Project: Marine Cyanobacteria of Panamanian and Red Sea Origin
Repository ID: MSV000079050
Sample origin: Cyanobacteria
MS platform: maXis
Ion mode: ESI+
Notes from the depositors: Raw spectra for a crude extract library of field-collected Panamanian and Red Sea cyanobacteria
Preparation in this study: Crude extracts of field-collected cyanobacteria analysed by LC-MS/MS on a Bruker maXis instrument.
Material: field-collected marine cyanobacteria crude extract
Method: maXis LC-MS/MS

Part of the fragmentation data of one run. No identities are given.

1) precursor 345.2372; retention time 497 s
strong (>30%): 345.2369
medium (5-30%): 159.1236 184.0962 216.0707 264.7902 316.1675
weak (<5%): 187.1107 343.2362

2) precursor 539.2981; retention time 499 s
strong (>30%): 507.2759 539.3011
medium (5-30%): 421.2388 422.2469 434.2459 435.2522 436.2603 463.2752 494.2640 508.2801

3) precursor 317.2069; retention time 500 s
strong (>30%): 317.2090
medium (5-30%): 97.0642
weak (<5%): 109.0618 179.0967 244.1098 312.1664

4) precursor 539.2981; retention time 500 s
strong (>30%): 539.3009
medium (5-30%): 421.2361 434.2442 435.2535 436.2611 451.2513 479.2405 507.2726 508.2683
weak (<5%): 493.2556

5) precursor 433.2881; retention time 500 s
strong (>30%): 433.2941
medium (5-30%): 137.0400 238.0454 361.7694

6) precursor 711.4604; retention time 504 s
strong (>30%): 679.4376 711.4653
medium (5-30%): 377.2356 593.3619 680.4407
weak (<5%): 145.0968 594.3632 647.4133 681.4507 709.4107

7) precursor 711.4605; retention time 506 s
strong (>30%): 711.4647
medium (5-30%): 387.2400 593.3675 647.4180 648.4158 679.4387 680.4421 681.4446
weak (<5%): 178.1187 369.2410

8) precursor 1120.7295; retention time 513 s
strong (>30%): 1120.7347
weak (<5%): 263.1128 313.2898 692.4919 872.5898 1075.8806 1098.7507 1099.7413 1100.7932 1112.5565

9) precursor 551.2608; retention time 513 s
strong (>30%): 551.2629
medium (5-30%): 126.0516 183.1508 227.1776 338.2457 421.2491 463.2080 477.2194 524.2634 533.2493

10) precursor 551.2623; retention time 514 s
strong (>30%): 551.2654
medium (5-30%): 199.1767 461.2321 523.2220 523.2761 533.2535
weak (<5%): 227.1791 479.2827 522.2328 549.3728

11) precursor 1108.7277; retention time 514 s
strong (>30%): 1108.7301
medium (5-30%): 601.3050 1106.7148 1106.8347
weak (<5%): 517.2486 549.4784 1086.7446 1087.7585 1098.7494

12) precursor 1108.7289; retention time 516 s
strong (>30%): 1108.7335
medium (5-30%): 1106.7164
weak (<5%): 177.0029 269.2244 531.1053 905.8904 1087.7322

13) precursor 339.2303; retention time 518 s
strong (>30%): 283.1690 293.2111 339.2310
medium (5-30%): 119.0868 121.1041 145.1041 175.1116 275.2012 284.1767 294.2137

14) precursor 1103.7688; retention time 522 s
strong (>30%): 146.0901 156.1029 157.1060 451.3263 562.1774 565.3993 1086.7469 1087.7607 1088.7451 1089.7555

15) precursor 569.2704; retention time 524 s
strong (>30%): 569.2759
medium (5-30%): 297.1436 395.2306 423.2168 453.2213 471.2790 496.2469 541.2796 542.2935 567.2902

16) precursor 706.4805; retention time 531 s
strong (>30%): 706.4849
medium (5-30%): 107.0449 157.1229 218.1239 283.1623 313.2814 388.2476 389.2457 393.2338 501.2457

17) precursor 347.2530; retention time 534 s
strong (>30%): 347.2566
medium (5-30%): 135.1214 185.1380 303.1873 345.2291
weak (<5%): 121.0979 267.1627 285.1688

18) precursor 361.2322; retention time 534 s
strong (>30%): 361.2353
medium (5-30%): 180.1068 193.0827 209.1189 262.1515 301.2094 323.8018 333.2498 359.2189 359.3787

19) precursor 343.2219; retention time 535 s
strong (>30%): 343.2240
medium (5-30%): 109.0977 261.2192 285.1750 341.1822
weak (<5%): 147.1174 163.1173 177.1262 187.1539 341.2965

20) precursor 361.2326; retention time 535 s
strong (>30%): 361.2350
medium (5-30%): 131.0670 147.0533 192.9609 233.1097 237.1680 317.1856 358.3635
weak (<5%): 359.3389

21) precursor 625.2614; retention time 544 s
strong (>30%): 533.2215 607.2495 625.2649
medium (5-30%): 477.2305 550.2585 551.2532 552.2411 553.2451 561.2153 597.2734

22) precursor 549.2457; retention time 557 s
strong (>30%): 549.2534
medium (5-30%): 311.1859 420.2284 421.2310 477.2168 493.2647 521.2526 522.2529 531.2261 547.2307

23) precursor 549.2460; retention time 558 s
strong (>30%): 549.2488
medium (5-30%): 420.2276 433.1996 461.1930 476.2177 477.2236 493.2568 521.2559 522.2601 547.2371

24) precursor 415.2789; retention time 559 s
strong (>30%): 355.2583
medium (5-30%): 242.1126 253.1883 319.2300 356.2623 357.2691 380.3521 404.2404 408.2731 415.2785

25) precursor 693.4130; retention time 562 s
strong (>30%): 345.2384 693.4180
medium (5-30%): 219.1016 313.2729 346.2447 369.2391 438.1756 497.3033 498.3018 691.5953

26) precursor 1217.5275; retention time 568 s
strong (>30%): 609.2705 610.2734
medium (5-30%): 611.2769
weak (<5%): 591.2599 607.2474 612.2768

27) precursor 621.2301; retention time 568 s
strong (>30%): 451.2126 466.2354 489.1950 492.2224 509.2137 534.2280 538.2578 565.2502 619.4132 621.2319

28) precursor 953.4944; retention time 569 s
strong (>30%): 631.2520 632.2565
medium (5-30%): 169.0945 313.2678 537.2360 581.2177 582.2258 587.2577 609.2696 614.2527

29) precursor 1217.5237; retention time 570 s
strong (>30%): 609.2712 610.2740
medium (5-30%): 592.2667 605.2367 606.2386 607.2394 608.2531 611.2774
weak (<5%): 545.2103 631.2636

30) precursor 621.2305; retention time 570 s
strong (>30%): 451.2118 466.2360 493.2571 494.2636 503.2427 521.2539 537.2491 538.2560 547.2299 565.2430

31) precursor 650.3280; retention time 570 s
strong (>30%): 650.3344
medium (5-30%): 509.2554 535.2302 538.2770 543.2741 550.2499 566.2814 607.3320 609.3445 648.2544

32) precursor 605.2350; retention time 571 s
strong (>30%): 475.2126 476.2219 503.2420 521.2503 531.2367 549.2495 550.2563 559.2329 591.2589 605.2380

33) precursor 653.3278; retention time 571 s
strong (>30%): 607.3226 650.3362 653.3306
medium (5-30%): 313.2671 421.2608 509.2543 565.2763 566.2896 607.2864 651.3357

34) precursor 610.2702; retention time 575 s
strong (>30%): 547.2295 559.2274 607.2536 608.2583 610.2744
medium (5-30%): 419.2776 475.2128 476.2134 531.2381 550.2596

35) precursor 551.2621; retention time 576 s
strong (>30%): 533.2534 549.2454 551.2628
medium (5-30%): 393.2056 460.2259 479.2467 494.2603 534.2659 536.2430 549.3531

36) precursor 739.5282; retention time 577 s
strong (>30%): 739.5326
medium (5-30%): 174.1382 345.2366 421.2532 551.3505 631.3367 709.5197 721.4522 722.4551 737.4853

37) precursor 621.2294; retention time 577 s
strong (>30%): 451.2127 465.2266 466.2341 493.2586 521.2538 538.2565 565.2430
medium (5-30%): 503.2430 523.2321 537.2495

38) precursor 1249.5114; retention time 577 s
strong (>30%): 625.2638 626.2686
medium (5-30%): 157.1052 229.1361 563.5030 621.2318 627.2695 628.2729 647.2365 745.5024

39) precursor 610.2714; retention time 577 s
strong (>30%): 419.2753 476.2206 531.2448 547.2297 559.2317 591.2590 592.2635 607.2472 608.2532 610.2720

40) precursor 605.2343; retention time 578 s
strong (>30%): 499.2089 500.2173 501.2259 502.2304 527.2046 529.2225 550.2518 559.2346 603.2203 605.2375

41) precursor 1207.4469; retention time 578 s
strong (>30%): 603.2227 604.2250 605.2371 606.2393
medium (5-30%): 607.2473 609.2653 610.2690 1207.4525
weak (<5%): 527.2026 546.2376

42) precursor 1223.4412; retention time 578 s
strong (>30%): 603.2236 604.2233 605.2370 606.2419 619.2151 621.2314 622.2372
medium (5-30%): 609.2733 620.2200 625.2674

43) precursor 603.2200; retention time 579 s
strong (>30%): 603.2233
medium (5-30%): 483.2060 497.1946 498.2026 499.2097 500.2192 501.2295 527.2073 528.2084 529.2227

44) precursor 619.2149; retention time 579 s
strong (>30%): 460.2300 472.2258 474.2422 531.2382 533.2540 534.2266 550.2571 551.2633 559.2346 619.2173

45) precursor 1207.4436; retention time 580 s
strong (>30%): 603.2231 604.2253 605.2372 609.2704
medium (5-30%): 527.2088 553.2537 606.2428 607.2394 610.2761 1207.4617

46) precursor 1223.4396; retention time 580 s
strong (>30%): 603.2211 604.2261 605.2384 609.2704 619.2175 620.2207 621.2300 623.2818
medium (5-30%): 606.2420 622.2301

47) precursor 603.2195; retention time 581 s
strong (>30%): 498.2013 499.2101 603.2224
medium (5-30%): 482.2059 485.2271 500.2172 501.2282 527.2130 528.2057 529.2220

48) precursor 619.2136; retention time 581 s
strong (>30%): 503.2445 515.2461 531.2380 549.2478 550.2576 551.2625 559.2332 605.2758 619.2171
medium (5-30%): 533.2491

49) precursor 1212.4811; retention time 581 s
strong (>30%): 609.2695 610.2728
medium (5-30%): 553.2535 591.2604 603.2208 604.2232 605.2267
weak (<5%): 606.2419 611.2767 1212.4803

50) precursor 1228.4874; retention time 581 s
strong (>30%): 609.2684 610.2706 623.2846
medium (5-30%): 603.2204 605.2252 619.2257 621.2262 622.2292 624.2896 625.2805

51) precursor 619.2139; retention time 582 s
strong (>30%): 503.2420 515.2421 531.2382 549.2481 550.2557 551.2629 559.2325 605.2745
medium (5-30%): 521.2545 577.2427

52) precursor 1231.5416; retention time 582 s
strong (>30%): 609.2694 610.2720 623.2831 624.2859
medium (5-30%): 591.2593 605.2839 611.2733 619.2543 620.2153 625.2875

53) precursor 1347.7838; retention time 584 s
strong (>30%): 739.5337 740.5337 741.5344
medium (5-30%): 609.2703 610.2841 624.2924 631.2478 631.3398 632.2542 742.5400

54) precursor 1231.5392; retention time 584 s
strong (>30%): 609.2729 610.2747 623.2847 624.2883
medium (5-30%): 559.2202 592.2502 611.2783 612.3679 625.2949 631.2537

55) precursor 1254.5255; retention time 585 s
strong (>30%): 609.2725 631.2497 632.2523 645.2687 646.2702
medium (5-30%): 623.2842 624.2874 629.2132 633.2488 1254.5354

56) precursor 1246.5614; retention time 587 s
strong (>30%): 609.2706 623.2852 624.2896 625.2919
medium (5-30%): 591.2440 610.2733 611.2781 631.2481 632.2548 645.2673

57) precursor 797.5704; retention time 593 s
strong (>30%): 797.5757
medium (5-30%): 184.0783 243.1663 313.2698 339.2273 739.5419 767.5688
weak (<5%): 175.1120 768.2759 794.5418

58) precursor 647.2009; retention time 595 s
strong (>30%): 645.2077 647.2068
medium (5-30%): 508.2420 509.2453 537.2472 538.2550 617.2045 619.1927 619.2264 644.4883

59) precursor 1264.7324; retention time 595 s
strong (>30%): 639.2831 640.2886 1264.7444
medium (5-30%): 591.2723 633.2270 633.3513 639.3722 641.2869 642.2914 1179.7109

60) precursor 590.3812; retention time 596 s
strong (>30%): 351.1183 477.2580 478.2639 485.2259 486.2376 487.2433 529.2169 530.2285 532.2429
medium (5-30%): 531.2310

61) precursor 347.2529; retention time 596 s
strong (>30%): 347.2548

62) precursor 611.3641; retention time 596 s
strong (>30%): 419.2793 499.2451 609.2676 611.3663
medium (5-30%): 420.2771 500.2417 550.2618 560.2311 591.2606 608.2491

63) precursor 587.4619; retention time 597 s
strong (>30%): 121.0673 473.2255 477.2607 485.2320 529.2212 530.2288 585.3915
medium (5-30%): 165.0916 486.2344 531.2317

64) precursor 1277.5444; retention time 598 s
strong (>30%): 639.2808 640.2859
medium (5-30%): 641.2873
weak (<5%): 314.1093 538.2585 547.2281 565.2797 640.1145 640.4882 1277.5345

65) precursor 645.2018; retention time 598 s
strong (>30%): 641.2834 642.2900 645.2069
medium (5-30%): 467.2404 495.2623 539.2533 540.2622 567.2537 568.2557 643.2900

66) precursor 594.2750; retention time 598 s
strong (>30%): 533.2538 591.2576 592.2596 594.2801
medium (5-30%): 447.2127 460.2185 461.2261 487.2502 534.2563 567.2611

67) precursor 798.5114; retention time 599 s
strong (>30%): 739.5328 798.5179
medium (5-30%): 159.1110 255.1797 283.1699 347.2150 539.2950 621.4736 639.4370 709.5273

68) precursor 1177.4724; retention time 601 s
strong (>30%): 589.2448 590.2451
medium (5-30%): 591.2545 592.2612 593.2779
weak (<5%): 594.2792 623.2239 639.2834 704.1765 1177.4760

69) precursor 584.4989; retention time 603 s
strong (>30%): 109.0993 302.2079 303.2125 485.2333 529.2163 530.2313 584.4962
medium (5-30%): 457.2075 582.2775 582.3723

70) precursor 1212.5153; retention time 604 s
strong (>30%): 589.2443 590.2469 593.2755 623.2852 624.2889
medium (5-30%): 589.3306 591.2632 594.2806 605.2805 625.2945

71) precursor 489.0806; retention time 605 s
strong (>30%): 149.0244 489.0852
medium (5-30%): 150.0261 172.9593 205.0844 245.0791 299.1266 417.0287 418.0306 419.0255

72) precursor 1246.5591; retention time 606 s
strong (>30%): 623.2859 624.2869 645.2662
medium (5-30%): 605.2723 625.2905 646.2719 647.2700
weak (<5%): 537.2225 622.3793 626.2921

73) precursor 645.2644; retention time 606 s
strong (>30%): 537.2255 645.2676
medium (5-30%): 533.2524 538.2314 555.2350 572.2346 581.2150 582.2177
weak (<5%): 539.2331 627.2615

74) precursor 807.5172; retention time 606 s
strong (>30%): 805.5025 807.5226
medium (5-30%): 105.0686 109.1041 184.0717 313.2729 497.3082 498.3092 803.4979 804.4937

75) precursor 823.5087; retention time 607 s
strong (>30%): 821.5018 823.5137
medium (5-30%): 184.0708 313.2728 314.2736 349.1990 497.3062 499.3204 820.4930 820.5524

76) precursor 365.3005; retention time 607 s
strong (>30%): 365.3007
medium (5-30%): 111.1138 133.1018 242.2118 349.7396 363.2532 363.2903 363.3067
weak (<5%): 363.1706 363.2260

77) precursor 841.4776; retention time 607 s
strong (>30%): 497.3024 498.3112 805.5054 839.5452 841.4857
medium (5-30%): 313.2738 365.2313 806.5104 807.5156 838.5375

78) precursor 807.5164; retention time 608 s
strong (>30%): 497.3083 805.5089 807.5181
medium (5-30%): 313.2663 498.3076 551.2776 803.4907 804.4838 804.5651 805.6108

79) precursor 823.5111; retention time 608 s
strong (>30%): 823.5170
medium (5-30%): 107.0838 184.0715 313.2721 349.2010 497.3074 498.3134 679.3765 694.4322 821.5013

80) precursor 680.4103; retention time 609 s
strong (>30%): 680.4152
medium (5-30%): 133.0982 365.2989 463.2469 542.1890 661.2098 677.2341 678.2282 678.3837 678.4262

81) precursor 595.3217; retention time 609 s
strong (>30%): 595.3273
medium (5-30%): 105.0759 194.0983 314.2042 331.2179 421.2358 511.2685 552.4587 567.2894 593.2747

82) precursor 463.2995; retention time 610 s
strong (>30%): 463.3025
medium (5-30%): 135.1168 254.1292 309.1530 333.1786 382.2202 421.3090 461.3119 461.3596
weak (<5%): 445.3826

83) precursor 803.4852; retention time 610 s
strong (>30%): 313.2745 497.3075 498.3172 801.4789 803.4930
medium (5-30%): 184.0738 546.2969 551.2910 587.4500 603.4540

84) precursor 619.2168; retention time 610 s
strong (>30%): 515.2444 531.2394 549.2497 550.2578 551.2648 559.2341 605.2748
medium (5-30%): 477.2272 485.2329 503.2427

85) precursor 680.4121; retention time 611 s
strong (>30%): 680.4161
medium (5-30%): 542.1948 543.2038 650.4033 677.2206
weak (<5%): 111.0823 284.1646 327.2717 544.2003 635.4315

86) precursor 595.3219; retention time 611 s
strong (>30%): 595.3270
medium (5-30%): 331.2138 421.2408 511.2745 512.2825 522.2991 533.2617 567.2943 568.2982 593.2738

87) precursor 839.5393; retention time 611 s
strong (>30%): 839.5478
medium (5-30%): 313.2695 331.1896 365.2234 497.3075 804.4852 805.5028 806.5158 837.4618 837.5164

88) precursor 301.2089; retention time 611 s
strong (>30%): 258.2504
medium (5-30%): 239.2337 240.2387 241.2368 257.2451 259.2538 276.2613 277.2660 278.2647 301.2118

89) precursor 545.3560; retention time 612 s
strong (>30%): 121.0648 307.0943 433.2324 545.3597
medium (5-30%): 147.0798 165.0922 209.1156 308.0980 476.2236 501.2227

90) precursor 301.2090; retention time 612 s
strong (>30%): 240.2386 257.2462 258.2506
medium (5-30%): 103.0746 239.2323 241.2417 259.2551 275.2553 276.2582 301.2100

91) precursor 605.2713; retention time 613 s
strong (>30%): 603.2589 605.2753
medium (5-30%): 313.2723 485.2322 531.2391 532.2459 533.2516 534.2521 602.3622 603.4338

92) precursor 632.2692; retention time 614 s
strong (>30%): 548.2382 632.2709
medium (5-30%): 499.2064 500.2150 503.2464 546.2239 547.2302 549.2467 556.2343 630.3832

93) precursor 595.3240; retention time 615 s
strong (>30%): 593.2762 595.3265
medium (5-30%): 511.2699 522.2998 533.2520 534.2578 567.2958
weak (<5%): 421.2359 460.2262 568.2964

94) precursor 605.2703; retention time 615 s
strong (>30%): 603.2595 605.2722
medium (5-30%): 313.2735 529.2244 530.2267 531.2385 532.2376 533.2488 602.3594 603.4135

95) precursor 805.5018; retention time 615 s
strong (>30%): 805.5051
medium (5-30%): 134.0922 184.0702 313.2706 331.1830 497.3071 498.3094 611.2852 803.4888 803.8545

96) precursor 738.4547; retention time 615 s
strong (>30%): 738.4589
medium (5-30%): 184.0750 313.2740 384.2021 468.6860 571.3798 575.3773 708.4578 735.4874 736.5029

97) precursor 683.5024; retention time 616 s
strong (>30%): 680.4163 683.5043
medium (5-30%): 520.1260 592.1499 593.1603 594.1502 666.1878 667.1924 668.1882 681.4164

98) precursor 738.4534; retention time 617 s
strong (>30%): 738.4559
medium (5-30%): 709.4557
weak (<5%): 292.1693 307.1477 339.2123 365.1932 634.4696 708.8542 735.3218 736.4507

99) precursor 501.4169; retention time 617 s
strong (>30%): 501.4164
medium (5-30%): 105.0674 147.1208 165.0883 199.1234 263.0647 375.1418 408.4380 499.4121 499.4623

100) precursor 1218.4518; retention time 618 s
strong (>30%): 535.2691 536.2708
medium (5-30%): 533.2491 537.2753
weak (<5%): 316.1919 353.8539 534.2609 538.2844 653.2697 681.2647
